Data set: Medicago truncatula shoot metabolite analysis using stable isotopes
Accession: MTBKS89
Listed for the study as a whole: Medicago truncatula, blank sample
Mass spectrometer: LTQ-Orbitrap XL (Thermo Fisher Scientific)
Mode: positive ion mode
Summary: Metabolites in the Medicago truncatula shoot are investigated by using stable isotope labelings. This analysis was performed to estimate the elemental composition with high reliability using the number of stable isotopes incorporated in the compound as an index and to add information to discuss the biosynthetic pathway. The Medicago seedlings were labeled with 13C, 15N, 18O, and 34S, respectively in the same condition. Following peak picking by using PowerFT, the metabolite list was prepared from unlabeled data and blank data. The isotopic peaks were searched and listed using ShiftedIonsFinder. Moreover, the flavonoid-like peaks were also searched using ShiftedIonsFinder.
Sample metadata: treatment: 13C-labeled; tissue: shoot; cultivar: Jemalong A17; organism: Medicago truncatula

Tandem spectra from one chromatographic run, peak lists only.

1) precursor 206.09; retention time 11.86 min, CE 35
strong (>30%): 189.15 145.12 74.08 160.18 120.04 144.07
medium (5-30%): 102.03 188.11 159.57 165.12 118.04
weak (<5%): 162.14 183.08 72.07 116.09 161.16 170.09 178.26 191.27 84.09 146.04 89.04 164.14 177.24 182.32 192.12 171.10 181.33

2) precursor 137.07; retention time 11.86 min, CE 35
strong (>30%): 89.99
medium (5-30%): 118.87 119.99 95.07
weak (<5%): 81.05 109.09 91.09 110.01

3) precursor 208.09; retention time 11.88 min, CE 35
strong (>30%): 146.09 191.09 74.06 190.13 120.03 162.02 145.21 102.02
medium (5-30%): 161.04 163.18 147.09 118.11 192.19
weak (<5%): 189.30 166.83 72.05 120.96 84.04 117.17 165.19 74.97 151.12 133.18 99.98 193.10 181.19 103.07 91.07

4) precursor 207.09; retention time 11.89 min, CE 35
strong (>30%): 190.10 145.10 161.01 73.96 120.03 146.09
medium (5-30%): 102.03 189.08 117.92 162.10
weak (<5%): 165.20 151.17 179.06 89.96 72.00 163.07 116.15 133.14 186.34 192.22 172.09

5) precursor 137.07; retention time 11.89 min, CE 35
strong (>30%): 90.01
medium (5-30%): 118.95 95.00 120.01 81.07
weak (<5%): 91.06 109.06

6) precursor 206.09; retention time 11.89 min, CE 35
strong (>30%): 189.08 145.09 159.92 74.07 144.17 120.09
medium (5-30%): 101.94 187.98 164.97 182.97 116.09 161.99
weak (<5%): 178.14 118.19 161.10 192.31 170.03 191.10 176.96 89.10 185.51 163.19 146.02 181.84 164.15 194.21 72.16 176.05

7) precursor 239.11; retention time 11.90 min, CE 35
strong (>30%): 221.03 210.17 211.19
medium (5-30%): 197.16 223.13 148.03 195.11 196.19 224.33 192.23 222.18 149.13 133.12 203.26 162.96 209.26 147.08 216.03 193.25 177.06 230.07 239.16 194.14 89.11 175.32 165.25 181.13 73.12

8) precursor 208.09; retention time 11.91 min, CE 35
strong (>30%): 146.05 191.15 74.01 190.13 162.04 120.12 102.00
medium (5-30%): 145.08 160.95 163.17 147.07 118.09
weak (<5%): 192.13 167.09 193.09 189.32 71.95 151.10 185.09 194.07 74.99 173.35 178.18 198.87 133.20 103.03 165.11 89.01

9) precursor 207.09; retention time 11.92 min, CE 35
strong (>30%): 190.08 145.07 160.97 73.99 120.03
medium (5-30%): 146.11 102.01 189.07 162.13 165.05
weak (<5%): 151.18 118.09 163.09 197.97 133.06 71.99 165.95 100.99 88.94 192.26 179.19 178.27 90.00

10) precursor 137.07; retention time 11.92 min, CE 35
strong (>30%): 89.96
medium (5-30%): 118.91 120.11 95.00
weak (<5%): 80.99 91.08 109.05

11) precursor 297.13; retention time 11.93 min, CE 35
strong (>30%): 251.10 279.20 129.08
medium (5-30%): 281.28 268.89 280.37 135.09 191.07
weak (<5%): 221.42 266.26 255.29 241.15 253.22 261.06 235.20 282.37 239.22 225.33 254.46 283.09 287.92 233.51 256.21 198.25 205.37 185.14 220.29 120.16

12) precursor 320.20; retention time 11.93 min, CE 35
strong (>30%): 275.19 107.07 302.21 303.18 274.39
medium (5-30%): 292.29 276.27 291.13 167.93 273.35 320.50 257.03 243.30 235.16 134.60 242.69 154.05 271.95 285.32 254.46 153.09 245.13 278.32 213.63 304.59 296.78 152.22 107.99

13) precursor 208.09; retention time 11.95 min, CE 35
strong (>30%): 191.08 146.04 74.03 190.10 162.04 120.04 102.11
medium (5-30%): 145.08 160.97 166.74 163.18 192.27 189.04 165.19 147.09 193.13
weak (<5%): 151.11 71.92 118.07 184.94 74.99 102.96 101.31 121.03 186.44 179.51 149.09 89.99

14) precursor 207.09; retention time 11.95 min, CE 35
strong (>30%): 190.11 145.06 74.05 161.00 120.09 146.13
medium (5-30%): 101.99 189.14 165.03 162.21
weak (<5%): 151.14 118.07 192.74 178.04 133.15 163.22 166.13 144.43 90.05 101.08 89.12 197.94 172.12 199.00 147.06 179.11 83.99 183.13

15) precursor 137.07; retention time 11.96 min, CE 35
strong (>30%): 89.97
medium (5-30%): 119.97 95.07 118.92
weak (<5%): 80.98 91.11 109.08

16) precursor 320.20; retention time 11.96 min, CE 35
strong (>30%): 303.18 106.98 275.12 302.14 274.23
medium (5-30%): 311.44 245.12 291.44 320.36 290.56 284.18 236.52 168.22 305.40 257.55 277.38 270.33 276.25 107.95 278.44 217.21 244.05 135.81 215.56 262.28 255.42
weak (<5%): 235.12 248.80

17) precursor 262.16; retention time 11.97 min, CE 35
strong (>30%): 244.96
weak (<5%): 262.33 215.25 247.14 217.10 216.19 253.35 202.98 238.96

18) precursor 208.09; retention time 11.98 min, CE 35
strong (>30%): 191.09 146.09 190.08 73.99 162.10 120.00
medium (5-30%): 145.08 102.01 161.11 163.15 189.10 193.06 166.95 151.16 185.19 147.04 192.23
weak (<5%): 179.15 165.18 71.97 121.11 118.11 180.11 173.13 119.34 187.35 107.00 177.87

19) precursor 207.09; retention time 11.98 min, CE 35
strong (>30%): 190.11 145.03 160.94 73.99 120.10 146.06
medium (5-30%): 101.97 189.09 165.08 162.09 151.09 179.07
weak (<5%): 165.99 118.06 197.93 163.17 133.15 178.07 89.03 147.14 118.99 164.16 184.20 72.10 101.02 149.09 175.42 129.03

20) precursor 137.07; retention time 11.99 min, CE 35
strong (>30%): 90.03
medium (5-30%): 95.03 119.97 118.98
weak (<5%): 81.09 91.05 109.13

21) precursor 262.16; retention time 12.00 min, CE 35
strong (>30%): 244.97
weak (<5%): 247.24 215.22 262.40 238.33 156.28 234.23 170.15 216.26 221.14 239.11 218.08 233.45 154.75 217.15 246.06 220.12

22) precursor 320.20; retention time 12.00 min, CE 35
strong (>30%): 303.16 302.30 274.89 106.99
medium (5-30%): 245.21 257.25 285.16 311.18 217.19 255.38 275.89 291.23 290.42 236.12 273.59 212.16 284.27 277.17 135.96 264.38 320.42 154.20 175.25 152.53 305.48 169.06 235.01 301.21

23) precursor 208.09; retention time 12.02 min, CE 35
strong (>30%): 191.08 146.12 190.06 73.97 162.06 120.05 145.12
medium (5-30%): 102.05 161.17 166.99 189.12 184.96 165.13 193.14 192.10 163.13 151.12 179.11 147.05 166.19 186.79 164.19
weak (<5%): 121.10 160.51 88.90 133.18 184.17 118.14

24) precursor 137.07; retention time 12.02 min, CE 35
strong (>30%): 90.02
medium (5-30%): 118.91 95.07 119.95
weak (<5%): 81.07 108.98 91.11

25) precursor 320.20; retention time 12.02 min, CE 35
strong (>30%): 303.13 302.25 107.06 245.08 275.05
medium (5-30%): 284.21 274.14 285.18 217.07 257.23 136.10 174.12 154.12 311.58 211.88 305.44 152.11 222.05 235.39 320.31 176.10 278.54 108.15 169.02 249.28
weak (<5%): 290.76 168.10 272.29

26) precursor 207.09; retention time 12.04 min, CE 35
strong (>30%): 190.08 145.10 161.02 73.96 189.09
medium (5-30%): 146.05 120.03 101.99 165.05 151.13 162.11 197.86 133.08 146.99 166.16 178.14 179.09 183.83
weak (<5%): 163.12 89.12 100.94 118.11 149.10 123.06 176.20 191.16 72.07 164.12

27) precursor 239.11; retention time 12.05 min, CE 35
strong (>30%): 195.16 221.11 210.12 220.26 193.21 222.17 196.26 219.37 197.22 149.15 223.19 192.34 194.17 216.96
medium (5-30%): 203.10 148.13 209.12 147.18 211.19 229.81 214.13 163.11 177.11 166.25 218.01 181.14 191.34 215.62

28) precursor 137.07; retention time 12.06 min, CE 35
strong (>30%): 89.99
medium (5-30%): 118.89 120.10 94.97
weak (<5%): 81.04 91.04 109.06 108.04

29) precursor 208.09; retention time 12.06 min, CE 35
strong (>30%): 191.13 146.05 161.94 74.00
medium (5-30%): 120.04 102.03 190.11 167.01 163.09 184.97
weak (<5%): 166.23 165.20 118.16 189.28 198.80 180.19 71.96 164.08 179.12 151.23 91.09 121.08 100.08 172.02 84.08 117.31 177.87 188.39

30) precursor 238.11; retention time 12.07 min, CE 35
strong (>30%): 210.18 220.16 223.20 209.20 196.02 193.06
medium (5-30%): 213.70 148.13 147.28 192.19 191.41 225.83 221.19 219.14 149.14 202.08 197.00 238.09 217.16 228.93 182.11
weak (<5%): 194.00 146.34 177.06 222.12 189.42 207.42 130.23

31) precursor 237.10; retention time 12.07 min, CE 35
strong (>30%): 212.35 219.20
medium (5-30%): 213.16 190.28 191.24 221.18 220.15 195.99 213.96 147.16 165.91 148.18 86.04 218.33 192.30 87.14 237.06 228.53 208.25 201.24 179.19 216.78 177.10 189.51 175.89 203.08 173.16
weak (<5%): 209.05

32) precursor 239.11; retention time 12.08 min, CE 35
strong (>30%): 210.21 221.17 195.24 196.22 223.13 220.28 193.13 222.10 192.35 209.05 148.11
medium (5-30%): 197.07 149.20 216.72 193.98 191.29 213.78 203.03 211.08 228.93 230.44 219.24 204.08 175.08 214.81 133.21 198.15 215.91

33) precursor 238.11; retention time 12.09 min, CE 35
strong (>30%): 210.31 220.16 196.17 223.20 219.28 213.45 148.07
medium (5-30%): 209.17 214.19 191.94 193.07 191.01 147.16 222.56 221.22 228.95 146.38 176.47 216.90 202.12 197.12 194.26 149.04 182.31 135.17 217.80 204.32 181.48

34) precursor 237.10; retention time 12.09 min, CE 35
strong (>30%): 212.26 219.14 213.24
medium (5-30%): 190.29 191.20 221.12 147.17 227.38 214.21 86.10 87.04 196.11 195.21 174.93 220.05 203.34 179.25 148.03
weak (<5%): 237.14 218.42 146.21 181.19 225.56 175.91 209.26 201.13 121.14 222.21

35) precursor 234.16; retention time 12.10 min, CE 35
strong (>30%): 210.89 217.01 210.04 216.41
medium (5-30%): 188.85 169.04 188.00 211.74 201.33 189.84 173.40
weak (<5%): 170.49 186.88 202.38 224.95 172.52 186.07 171.27 164.90 198.06 225.67 174.22 163.86 178.50 192.93 179.32 151.14 219.07

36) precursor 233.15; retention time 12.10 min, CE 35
strong (>30%): 215.99 209.88 209.03
medium (5-30%): 187.92 215.34 191.91 168.01 210.67 186.97 153.03
weak (<5%): 201.01 218.06 188.72 168.96 172.51 224.05 169.87 171.26 173.17 194.87 177.24 185.96 200.01 193.08 185.08 174.16 164.30 165.16

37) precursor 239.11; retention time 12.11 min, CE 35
strong (>30%): 221.21 210.21 220.16 195.24 222.03 223.23 193.20 196.08
medium (5-30%): 209.23 211.24 149.12 197.18 192.20 214.87 204.10 147.12 203.28 217.07 179.05 213.93 148.20 225.52 190.03 177.18 202.41 163.01 207.16 181.14

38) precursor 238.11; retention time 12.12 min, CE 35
strong (>30%): 210.25 220.12 196.12 209.32
medium (5-30%): 213.45 148.21 223.19 214.30 219.14 192.36 221.14 193.20 149.20 147.33 182.00 176.88 212.49 159.22 194.20
weak (<5%): 73.09 176.06 222.10 191.29 135.10 238.17 177.66 127.36 161.20

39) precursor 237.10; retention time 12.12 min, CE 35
strong (>30%): 212.39 213.26 219.17 190.35
medium (5-30%): 191.21 221.23 147.20 195.40 86.05 201.28 236.86 220.17 189.28 203.62 87.10 175.20 209.25 208.33 216.43 167.02 218.35 196.91 214.29 227.63 193.11 149.11
weak (<5%): 181.92 148.08

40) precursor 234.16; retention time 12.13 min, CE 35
strong (>30%): 216.94 210.86 209.98
medium (5-30%): 216.31 188.42 168.93 189.40 211.66 187.47
weak (<5%): 186.18 224.90 201.85 201.01 170.28 171.25 173.45 198.09 219.01 172.39 165.22 179.89 225.70 190.27 193.04 151.06 174.26 163.83 164.51

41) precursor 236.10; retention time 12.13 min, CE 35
strong (>30%): 211.79
medium (5-30%): 189.81 202.84 86.11
weak (<5%): 212.82 171.42 187.47 219.03 174.65 188.07 172.15 227.24 180.38 220.18 165.58 179.16 173.82 217.82 166.27 226.58

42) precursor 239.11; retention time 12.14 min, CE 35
strong (>30%): 221.02 210.25 195.21 223.15 213.71 149.22
medium (5-30%): 209.26 222.14 197.18 220.03 148.27 197.96 193.20 203.05 133.06 196.32 211.29 194.17 147.22 179.29 191.52 122.20 204.10 159.03 192.30 175.22 73.10 182.15

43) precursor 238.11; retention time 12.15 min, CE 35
strong (>30%): 210.24 213.57 220.21 209.23
medium (5-30%): 196.24 191.91 223.29 214.23 195.21 193.05 221.12 219.24 148.19 147.02 229.47 202.16 149.10 222.41 176.14 178.41 215.54 204.67 226.10 74.10 167.26 190.97 208.30
weak (<5%): 182.20

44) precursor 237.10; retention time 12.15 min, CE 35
strong (>30%): 212.40 219.10 213.27 191.21
medium (5-30%): 190.33 220.22 204.02 175.10 87.08 209.13 196.09 195.36 221.90 172.87 187.89 194.23 216.37 86.17 176.04 148.12 201.15 236.78 180.16 146.11 214.41 97.10 121.15 221.07

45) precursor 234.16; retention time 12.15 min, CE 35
strong (>30%): 216.86 210.90 210.00
medium (5-30%): 188.85 168.99 187.94 201.84
weak (<5%): 211.69 186.91 200.88 179.41 224.90 170.42 189.70 186.04 172.94 173.87 171.22 164.47 198.01 215.61 190.36 192.70 165.30 151.06 194.04 163.39 157.32

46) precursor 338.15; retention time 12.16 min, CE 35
strong (>30%): 320.23
medium (5-30%): 152.11 170.21
weak (<5%): 108.03 136.18

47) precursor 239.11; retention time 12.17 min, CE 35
strong (>30%): 221.13 195.25 193.20 210.25 220.02 196.24 223.18 222.15 148.13 197.22 177.13 213.65 149.19 208.64
medium (5-30%): 211.25 209.60 133.00 203.05 188.94 179.17 212.26 192.26 217.11 215.68 190.29 228.56 204.47 194.41

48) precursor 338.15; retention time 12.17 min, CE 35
strong (>30%): 320.20
medium (5-30%): 170.10 152.10
weak (<5%): 136.01 108.08

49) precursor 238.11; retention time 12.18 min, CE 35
strong (>30%): 210.36 196.13 213.77 220.17 209.19 223.23
medium (5-30%): 147.26 148.25 219.28 193.28 192.30 191.47 182.18 149.14 177.06 229.05 146.34 195.18 214.78 175.09 183.18 221.14 176.25 71.94 196.96 174.05 89.05 72.99

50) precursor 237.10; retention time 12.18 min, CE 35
strong (>30%): 212.84 219.08 211.98
medium (5-30%): 213.82 191.07 220.13 190.04 227.92 195.69 221.21 148.13 173.33 201.30 147.16 145.30 179.05 175.22 87.12 208.26 86.06 216.39 149.34 176.14 174.45 218.44 191.89 146.05 222.28

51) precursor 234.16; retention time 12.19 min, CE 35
strong (>30%): 216.97 210.84 209.99
medium (5-30%): 216.31 188.80 168.97 188.00 211.68 186.83
weak (<5%): 201.89 173.73 170.91 189.65 224.96 173.12 170.02 200.90 164.83 190.26 172.49 186.00 219.37 179.05 192.99 198.16 151.15 179.86 177.78
